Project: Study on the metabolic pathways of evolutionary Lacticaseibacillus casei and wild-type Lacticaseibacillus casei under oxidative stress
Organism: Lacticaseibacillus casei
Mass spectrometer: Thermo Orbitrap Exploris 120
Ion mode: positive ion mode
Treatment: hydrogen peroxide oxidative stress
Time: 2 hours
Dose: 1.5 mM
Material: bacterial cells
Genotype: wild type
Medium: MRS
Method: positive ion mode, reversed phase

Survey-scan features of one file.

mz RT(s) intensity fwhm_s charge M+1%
958.1175 377 2.3e6 10 - -
894.5555 377 4.4e6 12 2 56
873.0439 377 3.3e6 12 - -
891.5759 378 6.1e6 12 2 100
894.0531 378 4.6e6 12 - -
913.5892 378 4.3e6 12 1 58
825.5368 378 1.0e7 11 2 85
847.5497 378 9.9e6 12 2 90
916.0663 378 3.4e6 12 - -
871.0694 378 2.0e6 11 - -
869.5629 379 8.1e6 12 2 90
828.0141 379 7.8e6 12 2 87
872.0403 379 5.8e6 12 2 94
384.3706 379 5.6e6 22 - -
530.3476 379 1.4e7 2 1 38
502.3163 379 1.1e7 2 1 35
804.0253 379 9.7e6 12 - -
485.2895 379 6.7e6 3 1 31
507.2716 379 3.7e6 2 1 34
473.3988 379 2.0e6 46 1 35
870.5667 380 4.2e6 12 - -
851.0310 380 3.7e6 12 1 19
829.0179 380 3.9e6 12 1 21
817.0241 380 2.1e6 9 - -
850.5291 380 6.3e6 12 - -
803.5235 381 1.1e7 12 - -
299.2580 381 6.4e6 3 1 23
281.2474 381 3.3e6 2 1 19
805.0306 381 2.1e6 12 - -
795.0111 381 2.0e6 11 - -
772.9978 381 2.1e6 10 2 100
806.5029 382 7.1e6 12 2 59
400.3655 382 2.3e6 26 - -
693.9599 382 4.2e6 13 - -
785.4940 382 2.1e6 10 - -
728.9715 382 2.0e6 8 2 92
782.0123 383 9.6e6 12 - -
783.9879 383 8.3e6 12 1 47
284.2947 383 6.6e6 4 1 19
740.4639 383 6.5e6 11 - -
804.5274 383 5.7e6 12 - -
764.4906 383 1.9e6 10 - -
399.3622 383 7.6e6 26 - -
877.0727 383 2.1e6 12 - -
795.5166 383 2.0e6 10 2 69
750.9846 383 1.9e6 12 2 96
737.4843 383 1.1e7 12 - -
806.0009 383 8.8e6 12 - -
761.9750 383 8.0e6 12 2 83
784.4898 383 6.8e6 12 - -
781.5104 384 1.3e7 12 1 47
759.4977 384 1.2e7 12 2 77
717.9489 384 6.6e6 11 - -
783.0173 384 2.7e6 8 - -
649.4308 384 2.3e6 10 - -
737.9862 384 8.3e6 12 2 55
671.4452 384 4.2e6 10 - -
696.4375 384 3.3e6 10 - -
879.5493 384 2.0e6 10 2 68
715.4713 385 8.5e6 12 2 71
739.9620 385 7.2e6 12 1 43
693.4576 385 6.4e6 11 1 36
718.4505 385 4.2e6 12 - -
876.5709 385 2.3e6 13 1 61
716.5229 385 2.3e6 88 - -
899.0857 385 2.0e6 9 - -
336.3260 385 1.1e7 3 1 23
732.5485 385 2.6e6 2 1 34
673.9226 385 2.7e6 12 2 76
857.0348 386 2.4e6 13 - -
688.5210 386 3.1e6 2 1 36
695.9359 386 4.3e6 12 1 42
854.5577 386 3.0e6 12 - -
835.0218 386 2.8e6 12 1 49
671.9468 386 2.6e6 11 - -
832.5447 387 3.4e6 14 1 55
214.2164 387 2.0e6 2 - -
644.4945 387 4.7e6 2 1 34
835.5238 387 2.6e6 12 - -
833.0465 387 3.3e6 11 2 58
718.9530 387 2.6e6 10 - -
855.0595 388 2.8e6 10 - -
857.5366 388 2.2e6 13 1 25
600.4683 388 7.4e6 3 1 35
605.4245 388 3.1e6 3 1 28
813.0089 388 2.8e6 13 2 97
502.3443 388 3.1e6 4 1 28
457.2866 388 4.3e6 4 1 29
788.5183 388 4.2e6 12 - -
811.5353 388 2.1e6 10 - -
810.5315 389 3.8e6 13 2 90
767.0072 389 3.5e6 12 2 53
768.9828 389 3.3e6 12 2 92
556.4420 389 8.1e6 3 1 31
561.3972 389 3.3e6 3 1 32
722.4790 389 3.2e6 13 - -
746.9699 389 3.1e6 13 - -
791.4975 389 2.6e6 12 2 55
789.5221 389 2.0e6 12 - -
766.5053 390 4.2e6 12 1 44
512.4157 390 1.1e7 2 1 26
517.3711 390 4.6e6 2 1 31
666.5370 390 4.5e6 18 - -
789.0202 390 3.8e6 12 - -
790.9958 390 3.7e6 12 - -
722.9810 390 2.9e6 11 - -
540.4469 390 2.0e6 3 1 28
744.4926 390 3.7e6 12 2 84
700.4657 390 2.5e6 12 - -
661.5814 390 2.2e6 17 - -
468.3895 391 8.1e6 2 1 28
473.3449 391 4.8e6 2 1 28
496.4208 391 2.4e6 3 1 31
299.2580 391 1.3e7 6 1 19
660.5779 391 4.5e6 20 - -
747.4717 391 2.7e6 12 - -
702.9438 391 2.0e6 12 - -
424.3633 392 7.0e6 3 1 24
429.3190 392 5.1e6 3 1 23
452.3947 392 2.7e6 2 1 27
724.9570 392 2.5e6 13 2 85
380.3371 392 5.0e6 2 1 22
385.2926 392 3.7e6 3 1 24
341.2663 392 2.8e6 2 1 19
408.3683 392 2.2e6 3 - -
363.3106 392 3.0e6 2 1 19
336.3110 392 2.7e6 3 1 25
319.2844 392 2.6e6 3 - -
665.5329 393 1.1e7 18 - -
688.6089 393 7.0e6 45 - -
313.2737 393 3.8e6 68 - -
759.5725 393 3.8e6 66 - -
700.9679 393 2.0e6 12 2 53
446.3713 393 2.8e6 35 - -
352.3211 394 4.3e6 3 1 28
937.1125 398 2.1e6 9 1 27
563.4291 398 3.9e6 28 - -
689.6123 398 3.2e6 39 - -
602.4566 398 3.2e6 62 - -
895.0612 398 2.9e6 13 1 48
445.3676 398 7.9e6 56 - -
758.5700 398 7.2e6 73 - -
620.4296 398 2.6e6 4 2 78
622.9072 398 2.1e6 5 2 54
917.0743 399 2.3e6 12 - -
754.5677 399 1.9e6 4 1 38
380.3158 400 4.9e6 3 1 25
895.5627 400 2.6e6 12 - -
914.5969 400 2.4e6 12 2 101
73.0648 400 3.6e6 2 - -
892.5841 400 3.5e6 11 2 88
598.4162 400 3.8e6 4 1 24
870.5704 401 4.0e6 13 - -
562.4256 402 9.8e6 26 - -
829.5251 402 4.7e6 11 1 26
873.0483 402 3.4e6 13 2 124
395.3675 402 3.2e6 15 1 32
917.5773 402 2.9e6 10 - -
600.8938 402 2.6e6 5 2 69
852.0389 402 2.0e6 11 - -
411.3621 402 5.9e6 31 - -
818.6714 402 2.8e6 29 - -
716.6400 402 2.7e6 33 - -
598.9177 402 2.4e6 4 - -
637.3056 402 2.1e6 2 1 38
663.4536 402 2.0e6 52 - -
518.3759 402 4.6e6 6 1 38
848.5578 403 4.8e6 13 2 86
576.4025 403 4.7e6 4 1 25
826.5441 403 4.4e6 14 2 103
871.0730 403 3.6e6 13 2 64
851.0350 403 3.5e6 13 2 87
490.3443 403 2.2e6 6 1 38
591.4616 403 7.5e6 64 - -
473.3180 403 6.9e6 6 1 34
824.5738 403 2.5e6 7 - -
868.5999 403 2.2e6 6 1 50
88.0757 403 7.8e6 114 - -
804.5314 404 4.3e6 13 - -
578.8808 404 3.6e6 5 2 62
576.9047 404 3.1e6 4 - -
782.5187 404 4.2e6 14 - -
829.0222 404 3.6e6 14 1 50
827.5484 404 2.1e6 10 - -
805.0336 405 4.0e6 12 2 54
807.0090 405 3.8e6 13 2 83
741.4735 405 3.0e6 13 - -
785.4991 405 3.9e6 11 1 30
783.0204 405 3.9e6 13 2 48
300.2897 405 3.3e6 4 1 21
780.5472 405 2.8e6 7 1 48
588.4412 405 2.0e6 27 - -
761.0075 405 3.4e6 12 1 23
556.8677 406 4.2e6 5 2 72
554.3900 406 5.5e6 4 2 64
570.4581 406 2.3e6 8 1 38
784.9960 406 3.4e6 13 1 48
762.9830 406 2.9e6 14 2 89
736.5212 407 2.7e6 7 1 46
526.4314 407 2.7e6 8 - -
428.3160 408 4.5e6 4 1 33
482.4050 408 2.4e6 8 1 31
692.4933 408 2.2e6 7 1 43
684.4528 408 1.9e6 3 2 73
760.5058 408 3.8e6 13 - -
532.8777 408 2.5e6 10 - -
740.9700 408 2.5e6 13 - -
697.4477 408 1.9e6 10 1 31
664.9176 408 2.2e6 3 - -
662.4399 408 3.4e6 3 2 85
716.4792 408 2.4e6 12 1 38
534.8545 409 3.7e6 6 2 67
532.3764 409 4.1e6 10 1 24
738.4926 409 3.2e6 13 2 78
438.3789 409 2.1e6 8 - -
640.4270 409 6.3e6 3 2 65
642.9048 410 3.7e6 3 2 81
618.4139 410 9.7e6 3 2 67
620.8914 411 6.7e6 3 2 61
394.3315 411 1.2e7 3 1 25
512.8415 411 2.9e6 8 - -
596.4009 411 1.4e7 3 2 63
664.4563 411 2.0e6 4 2 63
598.8783 412 9.9e6 3 2 68
601.3559 412 2.9e6 3 2 50
587.8869 412 2.0e6 3 2 68
579.3429 413 3.0e6 3 2 69
580.8966 413 2.0e6 4 2 62
576.8650 413 1.4e7 3 2 63
958.6678 413 7.5e6 7 1 54
963.6231 413 3.9e6 5 1 54
578.4194 413 3.7e6 5 2 49
642.4445 413 3.0e6 3 2 61
565.8738 413 2.7e6 3 2 63
588.4025 413 2.0e6 2 2 69
146.9803 413 2.0e6 81 - -
543.8609 413 3.2e6 3 2 52
557.3297 414 4.2e6 3 2 63
464.3582 414 5.7e6 3 1 23
469.3135 414 4.7e6 3 1 24
620.4295 414 3.5e6 3 2 76
622.9073 414 2.3e6 3 2 66
492.3895 414 1.9e6 3 1 29
558.8833 415 2.8e6 4 2 76
530.3612 415 1.5e7 3 2 58
532.8389 415 1.5e7 3 2 60
535.3166 415 4.2e6 3 2 55
556.4055 415 3.6e6 4 2 69
521.8477 415 3.1e6 3 2 62
920.6006 415 3.0e6 6 - -
598.4163 415 5.8e6 3 2 68
513.3379 415 2.2e6 3 2 51
510.8257 415 8.3e6 3 2 57
508.3479 415 4.4e6 3 2 64
600.8938 415 4.2e6 3 2 58
491.3216 415 2.0e6 3 2 56
998.6624 416 5.6e6 3 1 55
513.3032 416 2.7e6 3 2 62
499.8347 416 2.5e6 3 2 56
576.4028 416 7.9e6 3 2 54
578.8806 416 5.3e6 3 2 66
617.5138 417 7.0e6 27 - -
760.5836 417 3.6e6 70 - -
708.5126 417 3.2e6 43 1 47
982.6688 417 2.8e6 3 1 54
337.2737 417 2.4e6 24 - -
540.5351 417 3.4e6 21 - -
101.0709 418 1.3e7 95 - -
938.6428 418 5.0e6 3 1 56
433.4043 418 3.2e6 16 - -
545.8765 418 3.1e6 3 2 45
893.5839 418 2.1e6 3 - -
554.3898 418 1.0e7 3 2 57
556.8675 418 7.1e6 3 2 62
682.6342 418 3.0e6 59 - -
656.6188 418 2.8e6 47 - -
536.8699 418 2.4e6 5 2 84
534.3926 419 3.1e6 5 1 22
235.1320 419 2.1e6 3 2 29
532.3767 419 1.2e7 3 2 57
524.3651 419 2.7e6 2 - -
894.6171 419 5.4e6 3 1 53
515.3558 419 2.0e6 6 2 46
534.8545 419 8.7e6 3 2 65
537.3337 419 2.4e6 3 2 59
849.5566 419 2.3e6 3 - -
523.8633 420 3.9e6 3 - -
618.5178 420 3.1e6 32 1 53
501.8504 420 3.2e6 3 2 64
805.5322 420 2.1e6 3 - -
512.8414 420 8.5e6 4 2 60
510.3637 420 8.4e6 3 2 48
850.5908 420 5.9e6 3 1 47
302.1966 421 3.5e6 3 1 17
246.1339 421 2.8e6 3 - -
515.3195 421 2.7e6 3 2 64
806.5646 421 4.8e6 3 1 52
804.5466 421 1.9e6 3 - -
514.8571 421 2.6e6 5 - -
628.4413 421 2.1e6 6 1 43
734.5053 422 1.1e7 3 1 41
963.6233 422 9.7e6 3 1 53
490.8283 422 7.6e6 3 2 54
762.5386 422 3.3e6 3 1 41
471.3241 422 2.3e6 3 2 50
482.3146 422 2.1e6 3 - -
479.8373 422 3.3e6 3 2 53
493.3062 422 3.1e6 3 2 53
512.3796 422 2.4e6 6 2 52
695.4343 422 8.5e6 3 1 41
690.4790 422 4.9e6 3 1 42
651.4086 423 3.4e6 3 1 38
270.2791 423 7.2e6 3 1 19
540.3896 423 3.8e6 6 1 38
942.6740 423 2.7e6 3 1 57
760.5218 423 2.3e6 4 1 41
967.6547 423 2.1e6 4 - -
962.6991 424 5.1e6 4 1 51
471.2927 424 2.5e6 2 2 43
501.3187 424 5.7e6 6 1 32
457.2925 424 4.2e6 3 1 31
496.3635 424 4.1e6 5 1 30
492.8438 424 2.5e6 4 - -
452.3372 424 2.0e6 3 - -
853.5886 424 2.9e6 3 - -
618.4873 424 2.4e6 56 - -
96.7355 424 2.1e6 3 - -
898.6482 425 3.7e6 3 1 54
716.4905 425 3.0e6 3 1 37
91.8436 425 2.5e6 1 - -
336.2897 426 5.7e6 3 1 22
854.6229 426 5.0e6 3 1 52
672.4684 426 4.9e6 3 1 37
809.5616 426 3.7e6 3 1 33
91.8437 426 2.7e6 1 - -
677.4239 426 2.4e6 4 1 41
918.6724 426 7.3e6 5 1 52
124.0869 427 9.5e6 89 1 7
923.6282 427 3.8e6 5 - -
86.9517 427 2.6e6 1 - -
207.1240 427 1.9e6 84 - -
810.5972 427 5.0e6 3 1 47
765.5358 427 4.0e6 3 1 34
110.0200 427 5.7e6 106 - -
144.9821 427 4.1e6 85 - -
86.9518 427 2.7e6 2 - -
628.4419 428 7.8e6 4 1 35
633.3976 428 5.0e6 4 1 44
82.0599 428 2.6e6 1 - -
766.5709 429 5.0e6 3 1 45
721.5099 429 4.0e6 3 1 31
432.3870 429 3.7e6 18 - -
924.6279 429 2.8e6 10 1 48
536.1655 429 6.2e6 16 1 50
844.6870 429 2.9e6 24 - -
626.4561 429 2.4e6 21 1 37
592.4673 429 2.2e6 63 - -
575.5033 429 2.1e6 31 - -
589.3712 429 1.1e7 3 1 33
584.4157 429 1.0e7 4 1 35
541.3929 429 4.0e6 4 1 18
568.4212 429 2.7e6 4 1 38
112.5198 429 2.2e6 3 - -
599.5033 429 2.1e6 28 - -
879.6018 429 5.5e6 5 - -
874.6461 430 9.2e6 5 1 52
524.3945 430 3.9e6 4 - -
540.3896 430 1.2e7 4 - -
693.5641 430 1.4e7 49 - -
496.3634 430 1.2e7 4 1 30
452.3372 430 8.4e6 3 1 25
247.1665 430 4.2e6 80 - -
880.6019 430 4.2e6 7 - -
677.4831 430 3.2e6 3 - -
722.5443 430 2.5e6 3 1 65
480.3681 430 2.2e6 3 1 34
77.1681 430 2.1e6 3 - -
541.8624 430 1.9e6 5 2 49
87.0553 431 3.1e6 83 - -
694.5675 431 6.2e6 49 - -
448.3867 431 5.3e6 17 - -
633.4555 431 2.4e6 3 1 28
678.5103 432 3.0e6 9 1 42
719.5792 432 2.3e6 15 - -
691.5486 432 4.0e6 14 1 46
885.5534 432 2.1e6 6 1 63
538.1635 432 2.0e6 15 - -
112.5197 432 1.9e6 3 - -
606.4573 433 1.4e7 3 1 41
611.4127 433 1.2e7 3 1 37
836.5758 433 5.0e6 6 1 45
217.1046 433 2.1e6 21 - -
830.6202 433 1.0e7 5 1 44
835.5755 433 5.7e6 4 - -
841.5273 433 2.7e6 6 1 45
112.5198 433 2.3e6 1 - -
74.0965 434 6.4e6 59 - -
672.4679 434 2.3e6 3 1 36
784.5853 434 3.4e6 10 - -
567.3868 434 9.1e6 3 1 33
